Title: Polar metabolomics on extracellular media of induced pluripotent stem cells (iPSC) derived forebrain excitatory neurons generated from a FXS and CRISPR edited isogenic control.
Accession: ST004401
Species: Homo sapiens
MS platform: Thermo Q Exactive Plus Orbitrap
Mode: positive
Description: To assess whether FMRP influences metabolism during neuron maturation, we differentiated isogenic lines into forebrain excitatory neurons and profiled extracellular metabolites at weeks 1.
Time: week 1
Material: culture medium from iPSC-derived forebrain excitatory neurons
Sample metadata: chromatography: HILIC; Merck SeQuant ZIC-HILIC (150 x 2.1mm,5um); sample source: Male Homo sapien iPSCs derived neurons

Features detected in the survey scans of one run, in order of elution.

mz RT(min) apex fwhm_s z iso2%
269.107 4.34 1.6e5 20 - -
443.224 4.34 1.3e5 16 - -
489.212 4.34 7.1e4 16 - -
103.087 4.34 5.8e4 133 - -
187.108 4.34 4.3e4 58 - -
126.078 4.34 4.1e4 17 - -
184.181 4.34 3.7e4 23 - -
186.149 4.34 3.3e4 10 - -
455.185 4.37 3.7e5 22 1 -
267.174 4.37 3.4e5 22 1 -
128.071 4.37 3.4e5 26 - -
266.080 4.37 2.2e5 22 - -
257.149 4.37 1.9e5 26 - -
433.203 4.37 1.1e5 16 - -
158.081 4.37 9.5e4 28 - -
623.235 4.37 6.9e4 17 - -
325.179 4.37 5.6e4 19 - -
174.077 4.37 4.7e4 38 - -
175.087 4.37 3.2e4 15 - -
182.081 4.37 3.2e4 9 - -
136.087 4.39 3.4e5 150 - -
260.072 4.39 2.3e5 20 - -
465.206 4.39 1.5e5 15 - -
175.098 4.39 1.4e5 146 - -
213.160 4.39 7.7e4 159 - -
676.294 4.39 7.5e4 12 - -
153.066 4.39 7.4e4 58 - -
234.185 4.39 6.9e4 123 - -
189.113 4.39 6.0e4 110 - -
295.205 4.39 5.3e4 15 - -
140.107 4.39 5.1e4 41 - -
310.216 4.39 4.9e4 16 - -
212.106 4.39 4.5e4 13 - -
197.129 4.39 4.4e4 51 - -
149.096 4.39 4.2e4 42 - -
207.124 4.39 3.9e4 16 - -
127.062 4.39 3.2e4 12 - -
149.082 4.41 2.3e5 146 - -
140.038 4.41 1.9e5 17 - -
191.093 4.41 1.1e5 29 - -
118.082 4.41 9.4e4 23 - -
74.099 4.41 9.1e4 9 - -
357.170 4.41 8.1e4 15 - -
225.123 4.41 5.1e4 51 - -
212.084 4.41 4.7e4 20 - -
264.109 4.41 4.7e4 25 - -
152.107 4.41 3.6e4 42 - -
234.918 4.41 3.4e4 17 - -
162.077 4.41 3.1e4 15 - -
194.137 4.44 4.4e4 35 - -
133.101 4.44 3.2e4 19 - -
100.051 4.46 9.9e4 117 - -
132.066 4.46 7.9e4 26 - -
108.056 4.46 6.4e4 104 - -
154.123 4.46 5.3e4 84 - -
443.193 4.46 5.0e4 9 - -
283.165 4.46 4.5e4 54 - -
388.342 4.46 4.1e4 45 - -
100.087 4.46 3.6e4 13 - -
141.139 4.46 3.5e4 10 - -
222.085 4.49 3.1e5 20 - -
403.130 4.49 2.3e5 30 - -
404.121 4.49 1.3e5 33 - -
155.081 4.49 1.1e5 30 - -
184.108 4.49 4.3e4 44 - -
241.986 4.49 3.6e4 9 - -
111.044 4.49 3.4e4 10 - -
115.095 4.49 3.3e4 12 - -
183.076 4.51 2.1e5 20 - -
200.103 4.51 9.8e4 22 - -
98.080 4.51 8.8e4 153 - -
258.134 4.51 6.2e4 30 - -
152.093 4.51 4.7e4 12 - -
168.102 4.51 4.2e4 67 - -
251.070 4.51 3.7e4 7 - -
128.090 4.51 3.1e4 17 - -
122.071 4.56 3.8e5 142 - -
101.071 4.56 3.2e5 144 - -
137.082 4.56 2.9e5 93 - -
125.082 4.56 2.2e5 163 - -
152.082 4.56 2.1e5 55 - -
154.086 4.56 1.2e5 35 - -
151.087 4.56 8.7e4 156 - -
131.126 4.56 4.2e4 46 - -
176.107 4.56 4.1e4 17 - -
121.040 4.56 4.0e4 9 - -
140.082 4.58 4.3e5 146 - -
99.056 4.58 3.5e5 144 - -
209.103 4.58 1.2e5 33 - -
137.071 4.58 8.9e4 55 - -
150.066 4.58 8.8e4 46 - -
281.107 4.58 8.7e4 44 - -
90.055 4.58 8.6e4 22 - -
102.067 4.58 6.8e4 41 - -
180.088 4.58 3.5e4 16 - -
211.181 4.58 3.2e4 16 - -
305.124 4.61 2.5e5 23 1 -
144.102 4.61 1.9e5 154 - -
165.114 4.61 1.0e5 30 - -
118.082 4.61 9.5e4 25 - -
221.092 4.61 6.2e4 23 - -
264.082 4.61 6.0e4 19 - -
125.090 4.61 4.4e4 42 - -
208.170 4.61 4.1e4 16 - -
166.134 4.61 3.7e4 13 - -
125.071 4.63 3.2e5 107 - -
143.154 4.63 2.7e5 32 - -
187.098 4.63 5.2e4 45 - -
141.051 4.63 5.2e4 48 - -
182.056 4.63 4.5e4 10 - -
101.116 4.63 3.5e4 33 - -
126.066 4.66 2.8e5 160 - -
98.060 4.66 1.5e5 167 - -
194.067 4.66 1.4e5 29 - -
138.055 4.66 1.0e5 140 - -
105.074 4.66 5.2e4 28 - -
101.060 4.66 4.5e4 10 - -
118.092 4.66 4.4e4 23 - -
134.060 4.66 3.3e4 9 - -
154.097 4.68 2.2e5 117 - -
164.067 4.68 1.3e5 93 - -
184.097 4.68 1.2e5 22 - -
111.075 4.68 5.6e4 113 - -
238.144 4.68 4.0e4 9 - -
97.992 4.70 1.2e5 100 - -
173.100 4.70 3.2e4 16 - -
121.084 4.73 4.2e5 4 - -
101.108 4.73 1.5e5 97 - -
112.051 4.73 1.4e5 146 - -
165.077 4.73 1.1e5 134 - -
127.050 4.73 9.4e4 59 - -
215.139 4.73 9.0e4 25 - -
102.055 4.73 4.6e4 22 - -
83.086 4.73 4.3e4 28 - -
147.055 4.73 4.2e4 16 - -
164.128 4.73 3.9e4 7 - -
123.041 4.75 3.3e5 106 1 -
227.085 4.75 1.7e5 19 - -
179.093 4.75 1.4e5 98 - -
148.097 4.75 1.3e5 36 - -
220.133 4.75 1.2e5 160 - -
84.056 4.75 1.1e5 55 - -
129.066 4.75 1.1e5 147 - -
283.122 4.75 8.8e4 49 - -
250.043 4.75 8.3e4 6 - -
208.133 4.75 7.8e4 19 - -
96.056 4.75 7.5e4 113 - -
207.124 4.75 4.2e4 9 - -
82.066 4.75 3.9e4 22 - -
141.983 4.75 3.9e4 23 - -
400.101 4.78 4.4e5 6 - -
115.087 4.78 4.3e5 20 - -
138.066 4.78 2.6e5 143 - -
181.108 4.78 1.4e5 58 - -
126.103 4.78 1.2e5 4 - -
265.112 4.78 1.2e5 41 - -
116.107 4.78 1.1e5 96 - -
186.124 4.78 1.1e5 100 - -
135.067 4.78 8.1e4 57 - -
99.067 4.78 7.5e4 100 - -
142.098 4.78 7.4e4 139 - -
131.082 4.78 7.4e4 51 - -
162.112 4.78 7.3e4 17 - -
137.071 4.78 6.6e4 9 - -
86.061 4.80 2.4e5 156 - -
310.128 4.80 1.9e5 37 - -
267.077 4.80 1.7e5 13 - -
252.048 4.80 1.3e5 9 - -
237.091 4.80 1.1e5 12 - -
478.165 4.80 8.0e4 7 - -
218.139 4.80 7.9e4 9 - -
158.986 4.80 5.6e4 22 - -
230.139 4.80 5.4e4 15 - -
194.129 4.80 4.6e4 48 - -
132.089 4.80 4.5e4 20 - -
146.118 4.83 3.5e5 17 - -
277.199 4.83 1.9e5 162 - -
115.123 4.83 1.2e5 96 - -
145.069 4.83 9.3e4 26 - -
120.067 4.85 4.0e5 6 - -
119.069 4.85 3.5e5 6 - -
74.061 4.85 2.0e5 196 - -
446.167 4.85 7.8e4 12 - -
172.116 4.92 4.1e5 62 - -
120.074 4.92 4.1e5 10 - -
77.039 4.92 2.9e5 7 - -
421.137 4.92 2.6e5 23 - -
237.087 4.92 2.0e5 10 - -
518.213 4.94 4.6e5 16 - -
391.093 4.94 2.1e5 20 - -
410.138 4.94 1.6e5 10 - -
104.062 4.94 1.4e5 16 - -
552.164 4.97 3.0e5 14 - -
411.062 4.97 3.0e5 13 - -
154.053 4.97 2.4e5 19 - -
277.114 4.97 2.3e5 23 - -
105.045 4.97 2.3e5 17 - -
596.127 4.97 2.3e5 14 - -
220.040 4.97 2.2e5 32 - -
404.217 4.97 2.2e5 21 - -
